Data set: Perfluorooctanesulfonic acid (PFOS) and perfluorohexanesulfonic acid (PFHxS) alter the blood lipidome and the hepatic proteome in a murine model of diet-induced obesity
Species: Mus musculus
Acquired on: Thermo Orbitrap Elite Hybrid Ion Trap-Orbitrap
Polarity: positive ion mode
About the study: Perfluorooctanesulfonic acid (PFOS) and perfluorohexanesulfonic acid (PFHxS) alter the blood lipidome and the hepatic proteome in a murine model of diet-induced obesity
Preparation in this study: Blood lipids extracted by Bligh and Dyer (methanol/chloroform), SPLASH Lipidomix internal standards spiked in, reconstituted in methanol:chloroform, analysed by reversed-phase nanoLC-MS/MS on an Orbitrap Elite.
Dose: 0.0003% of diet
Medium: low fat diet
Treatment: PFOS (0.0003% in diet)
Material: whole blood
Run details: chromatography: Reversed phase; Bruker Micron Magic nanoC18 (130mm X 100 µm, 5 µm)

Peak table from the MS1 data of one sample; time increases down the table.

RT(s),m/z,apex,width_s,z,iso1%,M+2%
1213,550.343,8.0e2,15,-,-,-
1219,497.236,1.0e3,11,-,-,-
1223,459.280,2.6e4,13,1,19,-
1225,684.203,2.1e4,239,1,53,33
1225,742.195,2.6e3,18,-,-,-
1225,670.174,1.7e3,33,1,36,-
1225,690.159,1.3e3,44,-,-,-
1225,917.798,1.2e3,28,-,-,-
1225,1059.790,1.1e3,15,-,-,-
1225,761.219,9.5e2,46,-,-,-
1225,609.207,8.4e2,39,-,-,-
1226,838.838,3.6e3,18,-,-,-
1226,652.145,2.4e3,27,-,-,-
1226,600.870,2.0e3,18,-,-,-
1226,736.843,1.9e3,31,-,-,-
1226,459.172,1.8e3,278,1,30,-
1226,968.796,1.5e3,20,-,-,-
1226,464.894,1.3e3,15,-,-,-
1226,730.826,1.2e3,58,-,-,-
1226,594.852,1.0e3,25,-,-,-
1226,608.210,1.0e3,36,-,-,-
1226,1104.771,8.5e2,30,-,-,-
1228,433.204,8.5e2,10,-,-,-
1228,523.140,8.2e2,36,-,-,-
1231,432.885,1.5e4,30,-,-,-
1231,428.891,8.8e3,9,-,-,-
1231,452.870,6.7e3,9,-,-,-
1231,434.882,6.4e3,9,-,-,-
1231,450.873,3.1e3,15,-,-,-
1231,456.864,2.0e3,19,-,-,-
1231,662.266,2.0e3,16,-,-,-
1231,389.251,1.4e3,27,-,-,-
1231,597.132,1.1e3,68,-,-,-
1231,623.258,9.3e2,19,-,-,-
1231,428.205,7.7e2,18,-,-,-
1231,657.311,7.2e2,11,-,-,-
1233,667.221,4.6e3,16,1,26,-
1233,645.240,2.7e3,13,1,23,-
1233,508.083,8.3e2,58,-,-,-
1233,402.981,8.0e2,33,-,-,-
1235,640.284,2.0e3,20,1,35,-
1235,419.030,8.5e2,41,-,-,-
1238,369.106,1.9e3,11,-,-,-
1238,583.263,7.8e2,19,-,-,-
1239,627.226,3.0e3,12,1,27,-
1239,600.289,2.3e3,12,-,-,-
1239,622.271,1.5e3,12,-,-,-
1239,605.245,1.5e3,15,-,-,-
1239,671.346,1.1e3,45,-,-,-
1239,621.210,9.9e2,11,-,-,-
1239,666.391,9.2e2,50,-,-,-
1239,377.215,8.5e2,13,-,-,-
1242,490.286,3.5e3,12,-,-,-
1242,376.066,1.4e3,20,-,-,-
1242,544.117,1.3e3,193,-,-,-
1244,495.241,3.7e3,14,1,29,-
1244,473.259,1.6e3,9,-,-,-
1244,399.199,9.8e2,76,-,-,-
1244,540.167,9.6e2,47,-,-,-
1247,481.181,1.0e3,26,-,-,-
1247,583.200,8.3e2,13,-,-,-
1247,598.129,8.0e2,96,-,-,-
1247,403.004,7.2e2,16,-,-,-
1250,521.257,1.5e4,16,1,22,4
1250,381.022,9.0e3,18,1,20,-
1250,516.301,6.2e3,16,1,27,-
1250,365.136,1.2e3,30,-,-,-
1250,438.239,1.1e3,22,-,-,-
1250,358.071,9.3e2,61,-,-,-
1252,499.275,5.8e3,16,1,24,-
1252,450.873,2.3e3,11,-,-,-
1252,471.095,1.3e3,203,-,-,-
1252,594.369,1.1e3,11,-,-,-
1252,485.044,1.0e3,15,-,-,-
1252,459.199,9.5e2,20,-,-,-
1252,599.325,9.2e2,11,-,-,-
1252,415.273,8.8e2,32,-,-,-
1254,580.354,2.6e3,16,-,-,-
1254,581.257,1.7e3,15,-,-,-
1254,585.309,1.7e3,13,-,-,-
1258,701.258,2.8e3,12,-,-,-
1258,455.248,7.9e2,16,-,-,-
1259,454.970,1.3e3,27,-,-,-
1259,685.845,7.4e2,89,-,-,-
1261,421.204,9.9e2,33,-,-,-
1263,503.306,3.0e4,11,1,24,5
1263,428.891,1.8e4,10,-,-,-
1263,452.870,1.1e4,10,-,-,-
1263,434.882,1.1e4,10,-,-,-
1263,454.867,8.9e3,10,-,-,-
1263,450.873,6.0e3,10,-,-,-
1263,456.864,3.8e3,10,-,-,-
1263,389.251,3.6e3,10,-,-,-
1263,436.880,2.9e3,11,-,-,-
1263,373.220,1.4e3,11,-,-,-
1270,715.372,9.8e2,60,-,-,-
1270,653.143,9.8e2,40,-,-,-
1272,710.417,8.7e2,37,-,-,-
1274,706.292,1.8e3,25,-,-,-
1274,579.263,9.7e2,15,-,-,-
1277,689.266,2.1e3,16,-,-,-
1277,684.310,2.1e3,26,1,33,-
1277,866.801,7.2e2,29,-,-,-
1280,711.248,4.1e3,18,1,29,-
1280,428.204,2.4e3,13,-,-,-
1280,667.284,9.6e2,29,-,-,-
1280,367.119,8.7e2,13,-,-,-
1282,666.298,1.3e3,10,-,-,-
1282,649.271,1.0e3,18,-,-,-
1282,543.100,7.1e2,67,-,-,-
1283,627.289,8.4e2,13,-,-,-
1285,758.221,4.5e3,237,1,59,-
1285,539.267,3.6e3,16,1,25,-
1285,534.312,3.4e3,17,-,-,-
1285,596.154,2.9e3,545,-,-,-
1285,644.316,1.8e3,16,1,31,-
1285,671.253,1.6e3,19,-,-,-
1287,517.285,1.3e3,14,-,-,-
1287,629.335,1.1e3,18,-,-,-
1287,512.751,7.4e2,10,-,-,-
1290,565.283,1.6e4,19,1,22,4
1290,560.328,8.1e3,18,1,21,-
1290,543.301,6.8e3,19,1,34,-
1290,624.380,2.0e3,23,-,-,-
1294,453.343,2.5e3,20,-,-,-
1294,625.283,1.8e3,16,-,-,-
1297,475.325,2.1e3,20,-,-,-
1297,759.398,1.2e3,36,1,59,-
1297,374.102,9.7e2,19,-,-,-
1297,754.443,8.2e2,28,-,-,-
1301,511.192,1.5e3,12,-,-,-
1301,555.173,1.3e3,85,-,-,-
1301,585.288,1.2e3,19,-,-,-
1301,395.080,1.1e3,82,-,-,-
1301,471.199,8.2e2,14,-,-,-
1301,370.122,7.3e2,57,-,-,-
1305,523.114,8.3e2,147,-,-,-
1306,541.121,1.8e4,863,-,-,-
1306,522.135,7.3e3,1541,-,-,-
1306,543.117,4.8e3,292,-,-,-
1306,607.210,2.0e3,507,-,-,-
1306,557.095,1.2e3,383,-,-,-
1306,599.390,1.2e3,62,-,-,-
1306,588.872,1.1e3,25,-,-,-
1306,412.210,9.4e2,19,-,-,-
1306,483.133,8.9e2,243,-,-,-
1306,578.320,7.7e2,24,-,-,-
1309,613.180,6.3e3,534,1,34,-
1309,615.139,5.5e3,542,1,44,-
1309,350.987,1.8e3,56,-,-,-
1309,492.052,1.1e3,186,-,-,-
1309,655.122,1.0e3,458,-,-,-
1309,691.156,9.5e2,77,-,-,-
1309,350.207,9.3e2,30,-,-,-
1309,464.176,7.3e2,16,-,-,-
1311,465.230,1.2e3,12,-,-,-
1311,381.225,9.8e2,41,-,-,-
1311,618.137,8.2e2,47,-,-,-
1311,444.141,7.1e2,71,-,-,-
1315,469.099,1.6e4,370,1,22,-
1315,414.270,1.0e4,37,-,-,-
1315,542.120,6.6e3,438,-,-,-
1315,392.288,2.4e3,298,-,-,-
1315,755.274,2.4e3,19,-,-,-
1315,389.132,2.2e3,14,2,53,-
1315,426.291,1.6e3,187,-,-,-
1315,394.082,1.5e3,220,-,-,-
1315,447.346,1.4e3,128,1,45,-
1315,750.318,1.4e3,21,-,-,-
1315,421.329,1.2e3,69,-,-,-
1315,402.216,1.2e3,32,-,-,-
1315,693.163,1.1e3,12,-,-,-
1315,460.275,1.0e3,15,-,-,-
1315,698.255,1.0e3,330,-,-,-
1315,369.188,9.9e2,44,-,-,-
1315,363.022,8.4e2,45,-,-,-
1315,470.081,7.9e2,104,-,-,-
1315,611.858,7.7e2,22,-,-,-
1315,629.191,7.6e2,222,-,-,-
1315,623.288,7.5e2,21,-,-,-
1317,523.132,2.5e3,627,-,-,-
1317,733.292,1.2e3,15,-,-,-
1317,803.424,1.1e3,36,-,-,-
1317,745.363,9.5e2,13,-,-,-
1317,419.011,9.3e2,20,-,-,-
1317,410.729,8.7e2,30,-,-,-
1317,376.066,8.6e2,19,-,-,-
1317,367.173,7.8e2,56,-,-,-
1317,552.214,7.7e2,44,-,-,-
1317,402.981,7.6e2,85,-,-,-
1318,728.337,1.9e3,19,-,-,-
1318,372.319,1.3e3,48,-,-,-
1320,381.022,3.8e3,20,1,24,-
1320,358.071,1.2e3,90,-,-,-
1320,520.795,8.4e2,37,-,-,-
1320,688.342,7.6e2,12,-,-,-
1324,425.287,8.1e3,129,-,-,-
1324,441.298,6.4e3,89,1,31,-
1324,578.338,4.4e3,12,1,21,-
1324,454.867,4.1e3,13,-,-,-
1324,583.293,3.4e3,12,-,-,-
1324,469.329,3.2e3,58,1,32,-
1324,413.207,2.7e3,23,2,33,-
1324,419.316,2.5e3,75,1,33,-
1324,450.873,2.4e3,13,-,-,-
1324,507.100,1.9e3,445,-,-,-
1324,359.240,1.7e3,128,-,-,-
1324,415.273,1.6e3,58,-,-,-
1324,668.406,1.6e3,14,-,-,-
1324,391.225,1.6e3,26,2,35,-
1324,561.311,1.5e3,11,-,-,-
1324,433.889,1.2e3,18,-,-,-
1324,501.259,1.1e3,37,-,-,-
1324,351.178,1.1e3,74,-,-,-
1324,455.313,1.0e3,96,-,-,-
1324,382.691,9.5e2,17,-,-,-
1324,551.218,9.4e2,311,-,-,-
1324,357.204,8.7e2,53,-,-,-
1324,430.264,7.7e2,13,-,-,-
1324,363.133,7.7e2,18,-,-,-
1324,609.207,7.6e2,110,-,-,-
1324,353.194,7.3e2,59,-,-,-
1327,521.257,1.1e4,15,1,21,-
1327,565.283,8.5e3,15,1,26,-
1327,477.231,5.8e3,15,1,32,-
1327,371.315,5.4e3,67,-,-,-
1327,452.870,4.5e3,13,-,-,-
1327,431.092,4.0e3,109,-,-,-
1327,357.073,2.9e3,156,-,-,-
1327,386.015,2.7e3,21,-,-,-
1327,357.062,2.7e3,18,-,-,-
1327,624.236,2.1e3,370,1,52,32
1327,443.141,1.8e3,364,-,-,-
1327,409.115,1.8e3,63,-,-,-
1327,389.251,1.8e3,18,-,-,-
1327,352.981,1.7e3,24,-,-,-
1327,456.864,1.7e3,13,-,-,-
1327,431.892,1.5e3,17,-,-,-
1327,353.040,1.4e3,23,-,-,-
1327,391.194,1.4e3,70,-,-,-
1327,433.204,1.4e3,18,-,-,-
1327,359.058,1.3e3,14,-,-,-
1327,385.235,9.9e2,92,-,-,-
1327,448.099,9.4e2,292,-,-,-
1327,516.301,8.9e2,11,-,-,-
1327,373.220,8.8e2,71,-,-,-
1327,681.228,8.7e2,79,-,-,-
1327,798.469,8.3e2,20,-,-,-
1329,604.354,1.2e4,15,1,27,-
1329,587.327,1.2e4,15,1,26,5
1329,499.275,6.3e3,15,1,22,-
1329,455.248,3.1e3,15,-,-,-
1329,485.043,3.1e3,22,-,-,-
1329,417.209,1.9e3,11,-,-,-
1329,669.309,1.9e3,11,-,-,-
1329,387.023,1.6e3,18,-,-,-
1329,544.305,1.4e3,15,-,-,-
1329,417.056,1.1e3,26,-,-,-
1331,379.916,1.7e3,97,-,-,-
1331,454.970,1.7e3,45,-,-,-
1331,590.945,1.3e3,18,-,-,-
1331,726.919,9.5e2,32,-,-,-
1335,481.262,2.4e3,26,-,-,-
1335,374.102,1.1e3,160,-,-,-
1335,413.057,9.6e2,284,-,-,-
1335,450.114,9.4e2,353,-,-,-
1335,524.133,9.1e2,82,-,-,-
1335,405.210,9.0e2,44,-,-,-
1335,517.160,8.7e2,338,-,-,-
1335,399.005,7.1e2,113,-,-,-
1338,414.270,7.9e3,21,-,-,-
1338,459.280,1.5e3,24,-,-,-
1338,435.722,1.2e3,38,-,-,-
1338,382.044,8.2e2,48,-,-,-
1338,526.292,7.4e2,19,-,-,-
1338,434.047,7.1e2,15,-,-,-
1341,612.180,1.5e4,864,-,-,-
1341,760.219,2.0e3,47,-,-,-
1341,432.742,1.2e3,31,-,-,-
1341,529.073,1.0e3,86,-,-,-
1341,832.240,9.8e2,70,-,-,-
1341,486.189,9.5e2,25,-,-,-
1343,424.229,2.0e3,27,2,58,-
1343,361.032,9.7e2,47,-,-,-
1343,847.450,9.3e2,25,-,-,-
1343,598.129,7.7e2,100,-,-,-
1344,435.220,3.8e3,51,-,-,-
1344,413.238,3.1e3,29,2,48,-
1344,842.495,1.0e3,22,-,-,-
1344,464.150,1.0e3,15,-,-,-
1344,432.211,9.4e2,29,-,-,-
1346,381.022,3.6e3,17,-,-,-
1348,832.821,2.0e3,277,-,-,-
1351,411.145,2.4e3,16,-,-,-
1351,421.751,1.6e3,31,-,-,-
1351,534.191,1.0e3,92,-,-,-
1352,799.300,9.0e2,22,-,-,-
1352,408.136,7.8e2,10,-,-,-
1355,504.301,8.5e2,19,-,-,-
1357,622.364,2.4e3,14,-,-,-
1357,627.320,1.3e3,28,-,-,-
1357,605.338,1.1e3,21,-,-,-
1357,417.040,8.9e2,122,-,-,-
1357,422.253,7.7e2,22,-,-,-
1357,411.647,7.7e2,21,-,-,-
1360,360.175,1.7e4,10,2,30,-
1360,565.283,1.0e4,17,1,24,-
1360,521.257,8.0e3,17,1,25,-
1360,543.301,6.3e3,17,1,28,-
1360,357.698,5.2e3,10,-,-,-
1360,499.275,4.6e3,17,1,24,-
1360,357.167,3.7e3,13,2,32,-
1360,391.194,2.0e3,17,-,-,-
1360,610.312,2.0e3,22,-,-,-
1360,455.249,1.9e3,20,-,-,-
1360,355.220,1.8e3,15,-,-,-
1360,560.328,1.7e3,17,-,-,-
1360,516.302,1.2e3,20,-,-,-
1362,648.380,1.0e4,14,1,29,-
1362,631.353,6.7e3,20,1,32,-
1362,453.343,3.2e3,17,1,36,-
1362,654.339,2.9e3,16,-,-,-
1362,475.325,2.8e3,13,-,-,-
1362,477.230,2.5e3,22,1,28,-
1366,657.367,1.8e4,12,1,31,-
1366,635.385,1.7e4,12,1,32,-
1366,525.288,3.1e3,16,-,-,-
1366,481.262,2.8e3,17,1,23,-
1366,569.314,2.4e3,17,-,-,-
1366,503.306,1.8e3,12,-,-,-
1366,459.280,1.3e3,22,-,-,-
1366,602.088,9.4e2,121,-,-,-
1366,508.203,8.3e2,55,-,-,-
1366,454.726,7.2e2,17,-,-,-
1369,446.242,3.5e3,27,-,-,-
1369,781.823,2.2e3,336,-,-,-
1369,452.278,1.2e3,34,-,-,-
1369,833.241,8.3e2,75,-,-,-
1369,1053.773,7.1e2,62,-,-,-
1372,593.158,2.6e4,1472,1,46,30
1372,667.176,1.1e4,215,-,-,-
1372,435.251,5.4e3,25,2,50,-
1372,741.195,3.5e3,100,-,-,-
1372,645.849,3.4e3,228,-,-,-
1372,424.897,2.1e3,40,-,-,-
1372,452.881,2.0e3,155,-,-,-
1372,509.874,1.9e3,101,-,-,-
1372,917.798,1.3e3,76,-,-,-
1372,523.140,1.1e3,28,-,-,-
1372,816.215,7.5e2,236,1,80,-
1374,464.894,1.1e3,49,-,-,-
1374,725.164,8.9e2,82,-,-,-
1374,594.852,8.7e2,314,-,-,-
1374,381.188,8.4e2,55,-,-,-
1374,461.877,7.3e2,55,-,-,-
1375,457.233,4.9e3,24,2,37,-
1375,443.765,2.6e3,31,2,42,-
1375,454.756,1.9e3,34,2,47,-
1375,477.198,8.1e2,57,-,-,-
1375,869.495,7.5e2,20,-,-,-
1378,541.159,8.7e2,187,-,-,-
1378,436.254,7.2e2,20,-,-,-
1379,497.251,3.2e3,18,-,-,-
1379,575.392,3.1e3,15,1,34,-
1379,463.267,1.7e3,22,1,24,-
1379,555.423,1.4e3,9,-,-,-
1379,407.204,1.3e3,29,-,-,-
1382,446.744,1.6e3,32,-,-,-
1382,352.238,7.1e2,18,-,-,-
1384,401.724,1.6e3,17,-,-,-
1387,447.123,6.4e3,622,-,-,-
1387,499.275,2.8e3,18,-,-,-
1387,604.354,2.0e3,18,-,-,-
1387,433.158,1.7e3,35,-,-,-
1387,666.390,9.9e2,21,-,-,-
1387,534.796,9.0e2,23,-,-,-
1391,741.388,2.2e4,15,1,34,8
1391,719.406,1.7e4,15,1,29,9
1391,382.189,1.6e4,15,2,38,-
1391,360.207,1.1e4,15,2,39,-
1391,371.198,9.7e3,15,2,35,-
1391,368.720,7.9e3,18,2,36,-
1391,565.283,7.5e3,15,-,-,-
1391,379.711,7.4e3,15,2,39,-
1391,609.309,7.3e3,18,1,33,-
1391,587.327,6.4e3,18,1,24,-
1391,543.301,6.1e3,15,-,-,-
1391,647.158,5.8e3,13,1,34,-
1391,521.257,3.9e3,15,-,-,-
1391,377.233,3.5e3,15,2,53,-
1391,625.176,3.2e3,15,-,-,-
1391,379.180,3.0e3,15,2,52,-
1391,477.231,1.4e3,25,-,-,-
1391,391.194,9.3e2,14,-,-,-
1391,516.747,8.5e2,33,-,-,-
1393,430.888,2.1e4,12,-,-,-
1393,432.885,1.5e4,12,1,10,43
1393,428.891,9.7e3,12,1,8,-
1393,452.870,5.9e3,12,-,-,-
1393,454.867,4.0e3,12,-,-,-
